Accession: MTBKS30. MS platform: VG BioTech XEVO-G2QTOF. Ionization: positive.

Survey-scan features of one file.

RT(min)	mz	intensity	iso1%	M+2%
0.82	122.924	1.5e3	-	-
0.96	381.082	8.0e2	-	-
0.98	383.077	1.2e2	-	-
1.21	68.996	1.6e2	-	-
1.23	130.123	1.3e2	-	-
1.24	130.085	1.4e2	-	-
1.24	111.008	1.2e2	-	-
1.26	68.998	1.6e2	-	-
1.47	87.007	4.1e1	-	-
1.48	68.995	1.1e2	-	-
1.48	111.003	7.3e1	-	-
1.50	129.021	3.7e1	-	-
1.51	111.010	7.6e1	-	-
1.60	93.072	7.8e1	-	-
1.63	122.067	6.8e1	-	-
1.65	103.055	1.2e2	-	-
1.73	93.073	2.1e2	-	-
1.77	104.059	1.2e2	-	-
1.79	103.054	1.1e3	10	-
1.79	91.054	9.1e2	8	-
1.80	121.064	8.9e3	9	-
1.80	93.070	1.2e3	12	-
1.80	77.038	6.8e2	-	-
1.81	77.039	5.4e2	-	-
2.00	308.193	6.0e2	-	-
2.00	220.095	4.2e2	-	-
2.01	163.038	3.6e2	-	-
2.06	151.075	8.4e2	-	-
2.15	123.042	4.2e1	-	-
2.17	253.157	3.4e2	-	-
2.17	123.046	1.4e2	-	-
2.20	234.112	6.0e2	-	-
2.20	163.039	2.9e3	11	-
2.20	89.107	5.2e2	-	-
2.20	135.044	4.7e2	-	-
2.20	72.081	3.6e2	-	-
2.20	107.049	9.5e1	-	-
2.22	251.139	3.2e3	18	-
2.22	117.034	4.2e2	-	-
2.22	89.039	4.0e2	-	-
2.25	98.061	6.3e1	-	-
2.39	89.038	2.4e3	-	-
2.39	98.061	2.6e2	-	-
2.39	250.134	1.0e2	-	-
2.40	163.038	3.2e4	11	1
2.40	251.139	2.8e4	16	2
2.40	234.113	7.6e3	17	3
2.40	145.028	6.8e3	11	-
2.40	135.043	5.0e3	10	-
2.40	89.107	4.4e3	7	-
2.40	117.033	4.2e3	11	-
2.40	79.055	4.2e2	-	-
2.40	251.424	2.9e2	-	-
2.41	72.081	2.1e3	7	-
2.41	107.048	6.3e2	10	-
2.41	115.087	4.8e2	-	-
2.41	192.101	9.7e1	-	-
2.41	250.115	2.2e1	-	-
2.42	90.041	1.9e2	-	-
2.42	77.041	8.5e1	-	-
2.44	77.037	1.1e2	-	-
2.44	147.035	6.2e1	-	-
2.45	79.051	7.4e1	-	-
2.48	233.095	7.0e1	-	-
2.53	252.140	8.8e1	-	-
2.56	235.116	3.7e1	-	-
2.58	136.050	2.6e1	-	-
2.59	234.114	1.5e2	-	-
2.59	133.030	7.4e1	-	-
2.60	249.119	2.3e1	-	-
2.61	241.617	4.2e2	-	-
2.61	297.075	7.4e1	-	-
2.66	89.104	1.3e2	-	-
2.67	177.054	3.3e3	-	-
2.67	265.154	2.6e3	-	-
2.67	145.028	1.8e3	-	-
2.67	72.080	9.2e1	-	-
2.68	117.033	7.6e2	-	-
2.68	248.126	2.5e2	-	-
2.68	89.040	1.4e2	-	-
2.68	115.087	1.1e2	-	-
2.68	134.038	6.7e1	-	-
2.69	89.108	1.3e2	-	-
2.78	188.069	1.3e3	-	-
2.78	118.065	5.7e2	-	-
2.78	170.055	3.9e1	-	-
2.79	146.059	1.3e3	-	-
2.79	115.054	1.3e2	-	-
2.85	72.083	5.9e1	-	-
2.87	177.054	4.0e3	14	-
2.87	145.028	2.2e3	8	-
2.87	117.033	6.3e2	10	-
2.87	89.039	2.5e2	-	-
2.87	149.059	2.1e2	-	-
2.87	89.110	5.8e1	-	-
2.90	248.125	3.9e2	-	-
2.92	89.107	1.2e2	-	-
2.97	277.049	8.4e1	-	-
2.98	295.059	1.8e2	-	-
2.98	296.074	6.0e1	-	-
3.00	324.069	1.5e2	-	-
3.00	277.049	8.4e1	-	-
3.03	323.055	1.3e3	-	-
3.07	89.039	1.0e3	10	-
3.07	117.033	1.0e3	11	-
3.07	79.052	5.8e1	-	-
3.09	163.038	4.3e3	8	1
3.09	145.027	2.0e3	-	-
3.09	135.043	1.5e3	10	-
3.09	118.041	5.9e1	-	-
3.11	164.045	2.0e2	18	-
3.35	604.221	2.6e2	-	-
3.38	135.041	1.9e2	-	-
3.45	240.159	2.2e3	-	-
3.45	112.076	2.8e2	-	-
3.54	86.096	7.3e2	-	-
3.54	236.187	1.8e2	-	-
3.64	603.219	1.3e3	-	-
3.64	115.085	3.9e1	-	-
3.70	103.054	6.9e2	10	-
3.71	131.049	2.2e3	12	-
3.71	219.149	2.2e3	9	-
3.71	72.082	1.0e2	-	-
3.72	202.123	1.6e3	14	-
3.73	72.079	1.0e2	-	-
3.73	148.074	3.0e1	-	-
3.84	566.188	3.8e1	-	-
3.84	445.178	3.6e1	-	-
3.86	122.027	3.6e2	-	-
3.86	651.222	1.9e2	-	-
3.88	648.212	8.0e3	40	11
3.88	509.181	1.8e3	-	-
3.88	651.194	1.3e2	-	-
3.89	630.201	3.7e3	42	14
3.89	510.175	3.1e2	-	-
3.89	147.080	1.4e2	-	-
3.89	632.190	1.2e2	-	-
3.89	481.199	8.0e1	-	-
3.90	510.194	2.9e2	-	-
3.96	146.028	6.3e1	-	-
3.98	117.035	8.8e1	-	-
3.98	146.037	4.9e1	-	-
3.99	119.049	4.7e1	-	-
4.00	177.054	1.4e3	-	-
4.00	145.027	4.0e2	-	-
4.03	121.064	3.1e2	-	-
4.11	153.017	2.0e2	-	-
4.11	287.055	1.0e4	21	-
4.11	449.108	2.7e3	29	4
4.13	451.121	1.4e2	-	-
4.20	344.149	3.4e2	-	-
4.41	463.193	5.6e1	-	-
4.41	651.229	1.0e2	-	-
4.41	463.165	1.4e2	-	-
4.41	481.187	7.2e1	-	-
4.42	648.212	4.0e3	45	9
4.42	122.026	3.3e2	-	-
4.42	527.172	6.0e1	-	-
4.42	447.175	3.4e1	-	-
4.42	648.208	4.1e3	44	9
4.42	650.196	2.8e2	42	-
4.43	509.179	8.0e2	-	-
4.43	261.108	4.9e1	-	-
4.49	509.177	8.9e2	-	-
4.49	510.166	1.2e2	-	-
4.50	631.202	7.1e2	-	-
4.50	510.191	2.0e2	-	-
4.50	650.187	1.1e2	-	-
4.50	492.178	1.1e2	-	-
4.51	630.188	1.0e3	-	-
4.51	491.168	3.6e2	-	-
4.51	510.209	1.3e2	-	-
4.51	481.193	1.0e2	-	-
4.52	630.212	1.1e3	-	-
4.52	361.091	4.0e2	-	-
4.52	509.153	1.6e2	-	-
4.52	649.169	6.5e1	-	-
4.52	427.159	2.7e1	-	-
4.53	632.212	2.1e2	-	-
4.53	632.191	1.5e2	-	-
4.53	463.176	9.6e1	-	-
4.53	482.172	3.5e1	-	-
4.53	651.203	2.4e1	-	-
4.54	122.029	3.3e2	-	-
4.57	612.180	8.9e1	-	-
4.65	483.205	4.6e1	-	-
4.66	630.204	2.4e3	34	-
4.66	509.181	1.7e3	24	9
4.66	633.219	8.4e2	-	-
4.66	203.071	1.8e2	-	-
4.66	155.086	1.4e2	-	-
4.66	510.208	7.0e1	-	-
4.67	492.171	2.6e2	-	-
4.67	493.185	1.4e2	-	-
4.67	197.098	8.8e1	-	-
4.75	632.206	3.3e2	-	-
4.77	171.076	7.2e1	-	-
4.78	510.181	3.8e2	-	-
4.78	510.170	2.6e2	-	-
4.78	499.186	2.2e2	-	-
4.78	651.197	1.7e2	21	-
4.78	485.183	9.1e1	-	-
4.78	123.036	6.5e1	-	-
4.78	403.149	4.1e1	-	-
4.79	648.212	1.0e4	34	9
4.79	528.176	1.6e2	-	-
4.79	509.133	9.2e1	-	-
4.79	239.070	4.7e1	-	-
4.81	464.168	7.3e1	-	-
4.81	649.139	6.7e1	-	-
4.82	511.199	6.9e1	-	-
4.86	481.182	4.8e2	16	-
4.86	486.184	4.0e1	-	-
4.88	122.027	1.3e3	-	-
4.88	527.191	1.2e3	32	-
4.88	631.213	4.2e2	-	-
4.88	650.216	1.5e3	15	-
4.88	491.172	4.0e2	-	-
4.88	631.201	3.8e2	-	-
4.88	463.168	1.9e2	-	-
4.88	632.191	1.4e2	-	-
4.88	485.171	9.9e1	-	-
4.88	467.168	9.0e1	-	-
4.88	473.163	8.2e1	-	-
4.88	485.193	7.6e1	-	-
4.88	427.147	6.2e1	-	-
4.89	510.193	3.0e2	-	-
4.89	588.192	5.4e1	-	-
4.89	411.152	3.9e1	-	-
5.04	371.160	2.1e1	-	-
5.06	243.100	1.2e2	-	-
5.06	482.181	8.5e1	-	-
5.06	463.186	5.6e1	-	-
5.06	357.154	4.3e1	-	-
5.07	173.094	3.4e2	-	-
5.07	145.101	1.5e2	-	-
5.10	159.082	1.8e2	14	-
5.10	147.080	1.8e2	-	-
5.10	361.099	1.7e2	-	-
5.10	195.079	1.0e2	-	-
5.10	156.087	9.6e1	-	-
5.10	427.153	6.5e1	-	-
5.10	464.186	5.5e1	-	-
5.10	158.074	4.3e1	-	-
5.11	155.085	3.4e2	-	-
5.11	135.080	1.5e2	-	-
5.11	185.097	8.5e1	-	-
5.11	131.085	8.4e1	-	-
5.11	215.103	7.2e1	-	-
5.11	225.081	5.3e1	-	-
5.13	187.108	1.6e2	-	-
5.13	203.069	1.0e2	-	-
5.14	481.180	2.7e2	-	-
5.14	175.075	6.1e1	-	-
5.15	241.083	1.1e2	-	-
5.15	339.131	9.0e1	-	-
5.15	213.093	9.0e1	-	-
5.17	171.082	2.5e2	-	-
5.17	199.075	1.0e2	-	-
5.17	145.096	7.9e1	-	-
5.17	179.084	6.4e1	-	-
5.17	169.097	5.0e1	-	-
5.17	383.171	4.4e1	-	-
5.17	123.043	4.0e1	-	-
5.18	509.181	5.2e3	39	9
5.18	491.170	1.1e3	33	-
5.18	171.078	2.2e2	-	-
5.18	169.105	6.7e1	-	-
5.18	163.070	4.5e1	-	-
5.18	133.065	3.8e1	-	-
5.18	464.177	3.5e1	-	-
5.19	482.190	8.6e1	-	-
5.19	239.073	5.0e1	-	-
5.19	157.096	3.7e1	-	-
5.22	445.180	9.4e1	-	-
5.23	339.147	3.7e1	-	-
5.26	493.184	3.3e2	-	-
5.26	465.179	9.3e1	-	-
5.31	511.197	7.3e2	-	-
5.40	511.168	4.4e1	-	-
5.42	481.184	4.1e2	-	-
5.42	482.195	9.6e1	-	-
5.43	527.192	2.1e3	-	-
5.44	491.168	2.1e2	-	-
5.44	464.176	4.1e1	-	-
5.48	159.079	6.7e1	-	-
5.49	528.192	5.9e2	-	-
5.49	509.178	5.6e2	-	-
5.52	528.204	6.1e2	-	-
5.52	499.196	1.5e2	-	-
5.55	481.197	9.5e1	-	-
5.56	510.178	1.7e2	-	-
5.56	529.191	1.6e2	-	-
5.57	509.186	5.2e2	54	-
5.57	463.176	1.1e2	-	-
5.57	121.063	6.1e1	-	-
5.67	171.079	8.8e1	-	-
5.68	481.185	1.3e2	-	-
5.68	145.099	6.5e1	-	-
5.68	173.098	4.4e1	-	-
5.68	463.184	1.7e2	-	-
5.68	197.096	4.2e1	-	-
5.70	491.174	2.1e2	-	-
5.70	509.181	9.2e2	42	14
5.70	492.176	1.3e2	-	-
5.81	610.153	1.7e2	-	-
5.82	610.179	1.5e2	-	-
5.83	483.203	1.8e3	-	-
5.83	609.163	7.0e2	36	18
5.83	485.213	1.5e2	-	-
5.84	512.201	9.8e1	-	-
5.84	485.188	6.6e1	-	-
5.89	465.194	2.0e2	-	-
5.89	447.170	6.0e1	-	-
6.01	401.175	6.1e1	-	-
6.01	383.172	4.3e1	-	-
6.02	491.171	3.1e3	29	5
6.02	509.181	3.0e3	30	8
6.02	173.094	1.3e2	-	-
6.02	201.090	8.6e1	-	-
6.02	147.077	3.7e1	-	-
6.03	155.085	2.3e2	-	-
6.03	171.079	1.6e2	-	-
6.03	371.163	4.0e1	-	-
6.03	213.098	2.4e1	-	-
6.04	159.079	8.2e1	-	-
6.04	473.153	7.6e1	-	-
6.04	481.183	4.9e1	-	-
6.07	511.178	5.6e1	-	-
6.08	463.159	2.0e1	-	-
6.14	510.176	8.1e1	-	-
6.18	510.184	1.5e2	-	-
6.19	511.196	2.5e2	-	-
6.20	493.182	2.9e2	-	-
6.21	493.190	4.0e2	40	-
6.24	674.226	5.9e2	35	-
6.24	493.184	1.2e2	-	-
6.27	164.040	8.6e1	-	-
6.27	512.208	1.2e2	-	-
6.31	195.079	9.7e1	-	-
6.31	473.161	1.1e2	-	-
6.32	171.080	2.9e2	-	-
6.32	159.079	6.1e1	-	-
6.33	509.181	3.1e3	38	-
6.33	491.163	2.6e2	-	-
6.36	511.188	2.0e2	-	-
6.41	565.225	1.5e2	-	-
6.44	566.221	7.7e1	-	-
6.47	517.222	1.8e2	-	-
6.47	553.264	1.1e2	-	-
6.48	419.249	5.1e1	-	-
6.60	159.082	9.9e1	-	-
6.62	527.191	3.8e3	35	7
6.62	509.181	2.5e3	33	-
6.62	465.155	4.2e2	-	-
6.62	491.186	1.7e2	-	-
6.62	171.080	1.6e2	-	-
6.62	473.162	9.3e1	-	-
6.62	201.094	7.9e1	-	-
6.68	491.174	1.2e2	-	-
6.70	526.221	4.3e1	-	-
6.73	527.191	1.6e2	-	-
7.69	183.079	8.9e1	-	-
7.69	157.103	2.9e1	-	-
7.70	475.172	4.2e2	-	-
7.70	429.152	5.6e1	-	-
7.70	447.179	5.4e1	-	-
7.70	511.196	3.4e3	34	6
7.70	171.081	1.7e2	-	-
7.70	452.180	1.0e2	-	-
7.71	493.185	2.0e3	29	7
7.71	429.168	1.4e2	-	-
7.71	317.148	9.9e1	-	-
7.71	157.098	5.8e1	-	-
7.71	201.091	2.8e1	-	-
7.72	341.163	6.9e1	-	-
7.72	387.168	4.5e1	-	-
7.72	209.091	4.2e1	-	-
7.72	355.179	3.3e1	-	-
7.73	325.151	3.7e1	-	-
7.74	143.085	1.0e2	-	-
7.74	401.172	4.5e1	-	-
7.74	383.164	3.5e1	-	-
7.74	494.198	2.2e2	-	-
9.72	111.018	4.1e1	-	-
10.91	267.263	1.2e2	-	-
10.92	97.101	3.6e1	-	-
11.01	619.253	2.5e2	-	-
11.18	593.275	1.5e3	31	-
11.18	533.262	1.5e2	-	-
11.39	547.265	4.8e2	-	-
11.39	607.294	4.2e3	34	-
11.39	606.294	3.0e2	-	-
11.40	609.317	1.6e2	-	-
11.45	608.308	2.8e2	-	-
11.51	93.070	4.6e1	-	-
11.60	124.112	2.0e2	-	-
11.63	224.162	2.0e2	-	-
11.80	224.160	1.9e2	-	-
11.89	338.345	5.0e2	21	-
12.01	224.161	1.5e2	-	-
12.18	224.162	2.6e2	-	-
12.19	124.112	1.1e2	-	-
12.31	225.166	7.1e1	-	-
12.41	224.172	1.0e2	-	-
12.42	124.111	8.9e1	-	-
12.62	224.165	2.4e2	-	-
12.67	124.111	1.5e2	-	-
12.69	224.170	1.4e2	-	-
13.43	97.972	7.0e1	-	-
13.65	97.970	6.1e1	-	-
13.91	97.969	3.8e1	-	-
14.76	97.969	4.4e1	-	-
14.91	97.966	3.4e1	-	-
